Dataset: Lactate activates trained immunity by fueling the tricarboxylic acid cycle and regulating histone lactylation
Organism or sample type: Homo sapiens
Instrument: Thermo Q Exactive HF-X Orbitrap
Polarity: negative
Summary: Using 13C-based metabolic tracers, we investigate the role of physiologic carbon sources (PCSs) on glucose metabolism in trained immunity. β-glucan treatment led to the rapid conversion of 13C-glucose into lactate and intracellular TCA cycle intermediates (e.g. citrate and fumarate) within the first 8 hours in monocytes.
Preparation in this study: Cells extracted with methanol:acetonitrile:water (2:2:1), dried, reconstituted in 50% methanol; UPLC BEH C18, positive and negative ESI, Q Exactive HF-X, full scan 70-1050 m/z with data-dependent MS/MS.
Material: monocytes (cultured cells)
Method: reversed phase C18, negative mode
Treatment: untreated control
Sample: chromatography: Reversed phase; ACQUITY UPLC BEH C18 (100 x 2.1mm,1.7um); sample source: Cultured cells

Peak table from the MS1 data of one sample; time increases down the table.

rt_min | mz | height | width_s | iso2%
0.55 | 648.204 | 1.7e3 | 2 | -
0.56 | 749.255 | 9.4e3 | 2 | -
0.56 | 792.931 | 5.3e3 | 1 | -
0.56 | 743.065 | 3.7e3 | 2 | -
0.56 | 663.215 | 3.4e3 | 3 | -
0.56 | 706.106 | 2.6e3 | 2 | -
0.56 | 762.921 | 2.6e3 | 1 | -
0.57 | 739.010 | 7.2e3 | 1 | -
0.57 | 799.033 | 5.8e3 | 2 | -
0.57 | 823.158 | 5.1e3 | 3 | -
0.57 | 709.000 | 2.2e3 | 1 | -
0.57 | 674.116 | 1.9e3 | 3 | -
0.57 | 732.908 | 1.4e3 | 2 | -
0.57 | 725.055 | 1.1e3 | 3 | -
0.58 | 736.038 | 1.6e4 | 2 | -
0.58 | 766.050 | 3.7e3 | 2 | -
0.58 | 838.072 | 2.1e3 | 2 | -
0.58 | 690.121 | 1.8e3 | 2 | -
0.58 | 698.056 | 1.2e3 | 3 | -
0.58 | 731.242 | 1.2e3 | 3 | -
0.58 | 778.093 | 1.2e3 | 2 | -
0.58 | 708.008 | 1.2e3 | 2 | -
0.59 | 676.017 | 8.1e3 | 2 | -
0.59 | 706.027 | 7.0e3 | 2 | -
0.59 | 1010.069 | 4.5e3 | 2 | -
0.59 | 807.072 | 2.8e3 | 3 | -
0.59 | 642.054 | 1.4e3 | 2 | -
0.59 | 726.177 | 1.2e3 | 2 | -
0.59 | 667.103 | 9.6e2 | 3 | -
0.60 | 703.054 | 2.7e4 | 2 | -
0.60 | 659.043 | 7.9e3 | 2 | -
0.60 | 733.065 | 7.9e3 | 2 | -
0.60 | 799.096 | 7.0e3 | 2 | -
0.60 | 648.063 | 6.2e3 | 2 | -
0.60 | 963.087 | 4.2e3 | 2 | -
0.60 | 933.074 | 3.7e3 | 2 | -
0.60 | 689.055 | 3.2e3 | 2 | -
0.60 | 993.097 | 2.5e3 | 2 | -
0.60 | 694.098 | 2.2e3 | 2 | -
0.60 | 959.775 | 2.0e3 | 2 | -
0.60 | 782.124 | 1.1e3 | 2 | -
0.60 | 656.070 | 1.7e4 | 2 | -
0.60 | 722.101 | 1.3e4 | 2 | 15
0.60 | 706.071 | 5.8e3 | 2 | -
0.60 | 686.082 | 5.5e3 | 2 | -
0.60 | 752.113 | 3.8e3 | 2 | -
0.60 | 736.081 | 3.1e3 | 2 | -
0.60 | 647.113 | 2.7e3 | 2 | -
0.60 | 686.027 | 2.2e3 | 1 | -
0.60 | 697.098 | 8.4e2 | 4 | -
0.61 | 659.087 | 4.8e3 | 2 | -
0.61 | 663.097 | 3.1e3 | 2 | -
0.61 | 656.152 | 3.1e3 | 2 | -
0.61 | 692.090 | 3.0e3 | 2 | -
0.61 | 647.150 | 1.2e3 | 2 | -
0.62 | 871.181 | 2.4e4 | 2 | -
0.62 | 807.104 | 1.3e4 | 2 | -
0.62 | 728.067 | 6.0e3 | 2 | -
0.62 | 739.196 | 4.7e3 | 2 | -
0.63 | 726.025 | 2.3e4 | 5 | -
0.63 | 759.089 | 1.6e4 | 4 | -
0.63 | 873.023 | 1.3e4 | 4 | -
0.63 | 697.003 | 1.2e4 | 5 | -
0.63 | 888.998 | 4.3e3 | 6 | -
0.64 | 774.122 | 3.1e4 | 4 | -
0.64 | 870.050 | 2.7e4 | 4 | -
0.64 | 914.054 | 2.5e4 | 3 | -
0.64 | 653.911 | 2.4e4 | 3 | -
0.64 | 715.992 | 2.1e4 | 3 | -
0.64 | 756.946 | 2.1e4 | 3 | -
0.64 | 797.045 | 1.9e4 | 4 | -
0.64 | 848.069 | 1.4e4 | 5 | -
0.64 | 655.112 | 1.1e4 | 3 | -
0.64 | 806.969 | 9.3e3 | 5 | -
0.65 | 760.892 | 2.5e4 | 4 | -
0.65 | 707.843 | 1.6e4 | 4 | -
0.65 | 671.087 | 1.3e4 | 4 | -
0.65 | 700.019 | 1.2e4 | 4 | -
0.65 | 707.014 | 1.0e4 | 4 | -
0.68 | 761.011 | 1.6e4 | 4 | -
0.68 | 692.978 | 7.2e3 | 6 | -
0.68 | 744.993 | 5.9e3 | 4 | -
0.69 | 689.158 | 3.1e4 | 1 | -
0.69 | 672.080 | 3.1e4 | 2 | -
0.69 | 666.025 | 3.0e4 | 2 | -
0.69 | 699.077 | 2.9e4 | 1 | -
0.69 | 767.066 | 2.2e4 | 2 | -
0.69 | 697.975 | 2.1e4 | 2 | -
0.69 | 749.989 | 2.1e4 | 2 | -
0.69 | 655.004 | 2.1e4 | 2 | -
0.69 | 704.029 | 2.1e4 | 2 | -
0.69 | 659.970 | 2.1e4 | 2 | -
0.69 | 756.044 | 2.0e4 | 2 | -
0.69 | 667.128 | 2.0e4 | 1 | -
0.69 | 757.147 | 1.8e4 | 1 | -
0.69 | 765.963 | 1.8e4 | 2 | -
0.69 | 762.114 | 1.7e4 | 1 | -
0.69 | 751.092 | 1.7e4 | 2 | -
0.69 | 648.119 | 1.5e4 | 1 | -
0.69 | 835.052 | 1.5e4 | 2 | -
0.69 | 664.093 | 1.5e4 | 1 | -
0.69 | 650.052 | 1.3e4 | 2 | -
0.69 | 740.068 | 1.3e4 | 2 | -
0.69 | 656.106 | 1.3e4 | 2 | -
0.69 | 778.088 | 1.2e4 | 1 | -
0.69 | 851.028 | 1.2e4 | 2 | -
0.69 | 685.099 | 1.2e4 | 2 | -
0.69 | 775.066 | 1.2e4 | 4 | -
0.69 | 675.072 | 1.1e4 | 1 | -
0.69 | 662.989 | 1.1e4 | 2 | -
0.69 | 729.062 | 1.1e4 | 2 | -
0.69 | 683.998 | 1.0e4 | 2 | -
0.69 | 813.022 | 1.0e4 | 2 | -
0.69 | 715.005 | 9.3e3 | 2 | -
0.69 | 676.925 | 9.1e3 | 2 | -
0.69 | 784.987 | 9.0e3 | 6 | -
0.69 | 679.043 | 9.0e3 | 2 | -
0.69 | 781.938 | 8.4e3 | 2 | -
0.69 | 751.052 | 8.2e3 | 4 | -
0.69 | 730.979 | 8.1e3 | 2 | -
0.69 | 817.976 | 7.6e3 | 3 | -
0.69 | 735.116 | 7.6e3 | 2 | -
0.69 | 676.945 | 7.5e3 | 2 | -
0.69 | 660.948 | 7.5e3 | 6 | -
0.69 | 692.919 | 7.5e3 | 2 | -
0.69 | 671.968 | 7.1e3 | 2 | -
0.69 | 769.065 | 6.9e3 | 5 | -
0.69 | 668.023 | 6.8e3 | 2 | -
0.69 | 751.986 | 6.5e3 | 2 | -
0.69 | 703.056 | 6.3e3 | 2 | -
0.69 | 674.080 | 6.3e3 | 2 | -
0.69 | 912.959 | 6.0e3 | 2 | -
0.69 | 662.946 | 4.7e3 | 2 | -
0.69 | 718.040 | 4.5e3 | 2 | -
0.69 | 710.944 | 4.2e3 | 2 | -
0.70 | 670.978 | 3.0e4 | 2 | -
0.70 | 707.079 | 3.0e4 | 2 | -
0.70 | 686.954 | 2.9e4 | 4 | -
0.70 | 691.105 | 2.8e4 | 2 | -
0.70 | 701.024 | 2.8e4 | 2 | -
0.70 | 685.050 | 2.2e4 | 2 | -
0.70 | 772.018 | 2.0e4 | 2 | -
0.70 | 663.067 | 1.8e4 | 2 | -
0.70 | 643.996 | 1.7e4 | 2 | -
0.70 | 727.958 | 1.5e4 | 5 | -
0.70 | 665.219 | 1.5e4 | 2 | -
0.70 | 657.013 | 1.4e4 | 2 | -
0.70 | 833.950 | 1.1e4 | 5 | -
0.70 | 770.915 | 1.1e4 | 2 | -
0.70 | 711.984 | 9.8e3 | 2 | -
0.70 | 840.006 | 9.3e3 | 2 | -
0.70 | 755.033 | 9.1e3 | 2 | -
0.70 | 811.921 | 8.9e3 | 2 | -
0.70 | 678.995 | 7.9e3 | 2 | -
0.70 | 855.979 | 7.5e3 | 2 | -
0.70 | 694.969 | 7.4e3 | 2 | -
0.70 | 795.946 | 7.3e3 | 3 | -
0.70 | 822.927 | 7.3e3 | 2 | -
0.70 | 919.013 | 7.3e3 | 2 | -
0.70 | 722.991 | 6.9e3 | 2 | -
0.70 | 699.973 | 5.6e3 | 2 | -
0.70 | 838.903 | 5.5e3 | 2 | -
0.70 | 879.909 | 5.3e3 | 2 | -
0.70 | 767.961 | 5.1e3 | 2 | -
0.70 | 743.056 | 5.1e3 | 2 | -
0.70 | 713.949 | 4.7e3 | 2 | -
0.70 | 802.002 | 4.5e3 | 2 | -
0.70 | 728.937 | 4.4e3 | 2 | -
0.70 | 684.146 | 2.7e4 | 2 | -
0.70 | 669.874 | 2.3e4 | 4 | -
0.70 | 664.922 | 2.3e4 | 3 | -
0.70 | 680.898 | 2.2e4 | 3 | -
0.70 | 682.134 | 2.0e4 | 2 | -
0.70 | 695.092 | 1.6e4 | 2 | -
0.70 | 685.850 | 1.5e4 | 4 | -
0.70 | 722.101 | 1.5e4 | 2 | -
0.70 | 648.949 | 1.5e4 | 3 | -
0.70 | 743.932 | 1.3e4 | 3 | 28
0.70 | 738.075 | 1.2e4 | 2 | -
0.70 | 732.911 | 1.1e4 | 4 | -
0.70 | 764.861 | 9.8e3 | 4 | -
0.70 | 718.131 | 8.8e3 | 2 | -
0.70 | 827.895 | 7.8e3 | 3 | -
0.70 | 832.846 | 7.1e3 | 4 | -
0.70 | 701.824 | 7.0e3 | 5 | -
0.70 | 750.885 | 6.7e3 | 3 | -
0.70 | 704.116 | 6.6e3 | 2 | -
0.70 | 659.846 | 6.4e3 | 3 | -
0.70 | 706.127 | 6.4e3 | 2 | -
0.70 | 816.873 | 6.3e3 | 4 | -
0.70 | 666.919 | 6.2e3 | 3 | -
0.70 | 720.090 | 6.1e3 | 2 | -
0.70 | 687.847 | 5.8e3 | 4 | -
0.70 | 670.866 | 5.7e3 | 3 | -
0.70 | 671.872 | 5.4e3 | 4 | -
0.70 | 771.007 | 5.4e3 | 2 | -
0.70 | 895.883 | 5.4e3 | 3 | -
0.70 | 800.898 | 5.4e3 | 3 | -
0.70 | 654.893 | 5.4e3 | 3 | -
0.70 | 760.908 | 4.8e3 | 3 | -
0.70 | 661.887 | 4.4e3 | 4 | -
0.70 | 665.074 | 4.2e3 | 2 | -
0.70 | 675.842 | 4.2e3 | 3 | -
0.70 | 698.870 | 4.1e3 | 3 | -
0.70 | 643.872 | 4.1e3 | 4 | -
0.70 | 827.274 | 4.1e3 | 2 | -
0.70 | 739.860 | 3.9e3 | 3 | -
0.70 | 740.853 | 3.6e3 | 3 | -
0.70 | 766.858 | 3.6e3 | 4 | -
0.70 | 743.808 | 3.6e3 | 4 | -
0.70 | 734.909 | 3.2e3 | 4 | -
0.70 | 911.857 | 2.9e3 | 3 | -
0.71 | 653.901 | 1.6e4 | 4 | -
0.71 | 642.893 | 1.4e4 | 4 | 32
0.71 | 658.867 | 1.4e4 | 4 | 31
0.71 | 696.872 | 1.1e4 | 3 | -
0.71 | 734.105 | 9.8e3 | 2 | -
0.71 | 726.856 | 7.6e3 | 4 | -
0.71 | 710.882 | 7.6e3 | 2 | -
0.71 | 758.806 | 5.5e3 | 4 | -
0.71 | 848.823 | 5.0e3 | 4 | -
0.71 | 821.823 | 4.9e3 | 4 | -
0.71 | 661.844 | 4.8e3 | 2 | -
0.71 | 675.822 | 4.6e3 | 4 | -
0.71 | 780.834 | 4.5e3 | 4 | -
0.71 | 775.882 | 4.0e3 | 3 | -
0.71 | 744.083 | 3.9e3 | 2 | -
0.71 | 779.973 | 3.9e3 | 2 | -
0.71 | 771.811 | 3.6e3 | 3 | -
0.71 | 648.838 | 2.5e3 | 2 | -
0.72 | 721.888 | 5.8e3 | 5 | -
0.72 | 810.818 | 5.0e3 | 4 | -
0.72 | 794.844 | 4.4e3 | 3 | -
0.72 | 669.763 | 3.2e3 | 2 | -
0.72 | 916.808 | 2.7e3 | 2 | -
0.72 | 675.901 | 2.3e3 | 2 | -
0.72 | 647.845 | 1.6e4 | 3 | -
0.72 | 742.830 | 8.4e3 | 4 | -
0.72 | 717.973 | 5.7e3 | 2 | -
0.72 | 749.923 | 4.7e3 | 2 | -
0.72 | 661.007 | 4.6e3 | 2 | -
0.72 | 690.817 | 4.4e3 | 2 | -
0.72 | 805.849 | 4.4e3 | 4 | -
0.72 | 724.028 | 4.2e3 | 2 | -
0.72 | 676.841 | 4.0e3 | 2 | -
0.72 | 653.790 | 3.7e3 | 2 | -
0.72 | 751.026 | 3.6e3 | 2 | -
0.72 | 817.909 | 3.1e3 | 2 | -
0.72 | 679.924 | 3.1e3 | 2 | -
0.72 | 655.787 | 3.0e3 | 2 | -
0.72 | 651.087 | 2.9e3 | 2 | -
0.72 | 842.767 | 2.7e3 | 2 | -
0.72 | 878.807 | 2.6e3 | 2 | -
0.72 | 900.835 | 2.6e3 | 3 | -
0.72 | 823.964 | 2.6e3 | 2 | -
0.72 | 723.776 | 2.4e3 | 2 | -
0.72 | 683.887 | 2.3e3 | 2 | -
0.72 | 735.945 | 2.3e3 | 3 | -
0.72 | 660.902 | 2.3e3 | 2 | -
0.72 | 676.984 | 2.2e3 | 2 | -
0.72 | 772.801 | 2.2e3 | 3 | -
0.72 | 784.926 | 2.1e3 | 2 | -
0.72 | 821.715 | 2.0e3 | 2 | -
0.72 | 780.810 | 1.6e3 | 3 | -
0.73 | 663.819 | 2.0e4 | 3 | -
0.73 | 679.795 | 1.7e4 | 3 | -
0.73 | 747.782 | 1.3e4 | 3 | -
0.73 | 731.808 | 1.3e4 | 3 | -
0.73 | 665.958 | 9.8e3 | 2 | -
0.73 | 649.985 | 9.6e3 | 2 | -
0.73 | 737.862 | 9.6e3 | 5 | -
0.73 | 715.834 | 9.1e3 | 3 | -
0.73 | 695.769 | 8.1e3 | 3 | -
0.73 | 674.843 | 8.0e3 | 4 | -
0.73 | 656.039 | 8.0e3 | 3 | -
0.73 | 763.758 | 7.9e3 | 3 | -
0.73 | 696.826 | 7.2e3 | 3 | -
0.73 | 681.792 | 6.8e3 | 3 | -
0.73 | 704.813 | 6.6e3 | 3 | -
0.73 | 658.743 | 6.3e3 | 3 | -
0.73 | 799.797 | 6.2e3 | 2 | -
0.73 | 769.812 | 6.2e3 | 4 | -
0.73 | 665.816 | 6.2e3 | 4 | -
0.73 | 712.799 | 6.0e3 | 3 | -
0.73 | 837.800 | 5.5e3 | 3 | -
0.73 | 733.947 | 5.4e3 | 2 | -
0.73 | 836.698 | 5.4e3 | 3 | -
0.73 | 672.013 | 5.2e3 | 3 | -
0.73 | 749.781 | 5.2e3 | 2 | -
0.73 | 740.002 | 4.9e3 | 2 | -
0.73 | 775.836 | 4.8e3 | 3 | -
0.73 | 826.792 | 4.8e3 | 2 | -
0.73 | 740.897 | 4.8e3 | 2 | -
0.73 | 765.755 | 4.7e3 | 2 | -
0.73 | 680.852 | 4.7e3 | 3 | -
0.73 | 696.721 | 4.6e3 | 3 | -
0.73 | 684.876 | 4.6e3 | 3 | -
0.73 | 698.965 | 4.5e3 | 2 | -
0.73 | 649.843 | 4.4e3 | 3 | -
0.73 | 807.990 | 4.3e3 | 2 | -
0.73 | 728.773 | 4.1e3 | 2 | -
0.73 | 726.731 | 4.0e3 | 3 | -
0.73 | 790.913 | 4.0e3 | 2 | -
0.73 | 655.833 | 3.9e3 | 3 | -
0.73 | 733.806 | 3.9e3 | 3 | -
0.73 | 688.839 | 3.9e3 | 5 | -
0.73 | 699.860 | 3.9e3 | 2 | -
0.73 | 899.733 | 3.7e3 | 3 | -
0.73 | 700.850 | 3.7e3 | 3 | -
0.73 | 807.785 | 3.6e3 | 2 | -
0.73 | 796.762 | 3.6e3 | 2 | -
0.73 | 847.720 | 3.6e3 | 2 | -
0.73 | 853.775 | 3.5e3 | 3 | -
0.73 | 644.767 | 3.4e3 | 2 | -
0.73 | 783.823 | 3.3e3 | 3 | -
0.73 | 822.720 | 3.3e3 | 3 | -
0.73 | 780.789 | 3.2e3 | 2 | -
0.73 | 894.780 | 3.2e3 | 2 | -
0.73 | 910.754 | 3.2e3 | 2 | -
0.73 | 712.821 | 3.1e3 | 2 | -
0.73 | 755.977 | 3.1e3 | 2 | -
0.73 | 781.890 | 3.1e3 | 3 | -
0.73 | 674.739 | 3.1e3 | 3 | -
0.73 | 660.740 | 3.0e3 | 3 | -
0.73 | 833.742 | 3.0e3 | 3 | -
0.73 | 817.767 | 3.0e3 | 2 | -
0.73 | 658.763 | 2.9e3 | 2 | -
0.73 | 646.809 | 2.8e3 | 3 | -
0.73 | 655.854 | 2.8e3 | 2 | -
0.73 | 681.934 | 2.8e3 | 2 | -
0.73 | 725.820 | 2.7e3 | 2 | -
0.73 | 760.804 | 2.7e3 | 2 | -
0.73 | 695.898 | 2.7e3 | 2 | -
0.73 | 645.033 | 2.6e3 | 2 | -
0.73 | 774.940 | 2.6e3 | 2 | -
0.73 | 823.823 | 2.6e3 | 2 | -
0.73 | 667.956 | 2.5e3 | 2 | -
0.73 | 780.683 | 2.5e3 | 3 | -
0.73 | 646.972 | 2.5e3 | 3 | -
0.73 | 867.786 | 2.4e3 | 2 | -
0.73 | 685.762 | 2.4e3 | 2 | -
0.73 | 967.721 | 2.4e3 | 2 | -
0.73 | 756.872 | 2.4e3 | 2 | -
0.73 | 717.832 | 2.3e3 | 2 | -
0.73 | 764.710 | 2.2e3 | 3 | -
0.73 | 759.758 | 2.1e3 | 2 | -
0.73 | 774.780 | 2.1e3 | 2 | -
0.73 | 764.815 | 2.1e3 | 3 | -
0.73 | 758.681 | 2.1e3 | 2 | -
0.73 | 745.805 | 2.1e3 | 2 | -
0.73 | 677.004 | 1.9e3 | 2 | -
0.73 | 690.978 | 1.9e3 | 2 | -
0.73 | 702.771 | 1.9e3 | 2 | -
0.73 | 687.989 | 1.8e3 | 3 | -
0.73 | 917.703 | 1.8e3 | 3 | -
0.73 | 752.864 | 1.8e3 | 2 | -
0.73 | 905.786 | 1.8e3 | 2 | -
0.73 | 753.749 | 1.7e3 | 2 | -
0.73 | 798.760 | 1.5e3 | 3 | -
0.73 | 984.798 | 1.5e3 | 3 | -
0.73 | 744.768 | 1.2e3 | 2 | -
0.74 | 668.771 | 2.3e4 | 3 | -
0.74 | 652.797 | 2.1e4 | 3 | -
0.74 | 654.937 | 1.6e4 | 3 | -
0.74 | 684.747 | 1.6e4 | 3 | -
0.74 | 736.760 | 1.5e4 | 3 | -
0.74 | 752.736 | 1.3e4 | 3 | -
0.74 | 720.786 | 1.2e4 | 3 | -
0.74 | 670.910 | 1.2e4 | 2 | -
0.74 | 753.838 | 1.1e4 | 5 | -
0.74 | 722.925 | 9.1e3 | 3 | -
0.74 | 670.769 | 9.0e3 | 3 | -
0.74 | 738.899 | 8.5e3 | 3 | -
0.74 | 654.795 | 7.5e3 | 3 | -
0.74 | 820.722 | 7.3e3 | 3 | -
0.74 | 754.734 | 7.2e3 | 3 | -
0.74 | 644.811 | 6.8e3 | 3 | -
0.74 | 815.770 | 6.6e3 | 3 | -
0.74 | 831.744 | 6.3e3 | 3 | -
0.74 | 738.758 | 5.6e3 | 3 | -
0.74 | 806.887 | 5.5e3 | 3 | -
0.74 | 804.748 | 5.4e3 | 3 | -
0.74 | 706.951 | 5.0e3 | 2 | -
0.74 | 788.775 | 4.7e3 | 3 | -
0.74 | 706.750 | 4.6e3 | 3 | -
0.74 | 723.823 | 4.6e3 | 3 | -
0.74 | 770.707 | 4.6e3 | 3 | -
0.74 | 674.719 | 4.3e3 | 3 | -
0.74 | 642.769 | 4.3e3 | 3 | -
0.74 | 680.747 | 4.3e3 | 2 | -
0.74 | 660.806 | 4.1e3 | 2 | -
0.74 | 722.784 | 4.1e3 | 2 | -
0.74 | 791.811 | 4.0e3 | 3 | -
0.74 | 754.875 | 4.0e3 | 3 | -
0.74 | 660.785 | 3.9e3 | 3 | -
0.74 | 644.832 | 3.9e3 | 3 | -
0.74 | 755.837 | 3.8e3 | 8 | -
0.74 | 822.862 | 3.8e3 | 2 | -
0.74 | 883.758 | 3.8e3 | 2 | -
0.74 | 697.766 | 3.8e3 | 3 | -
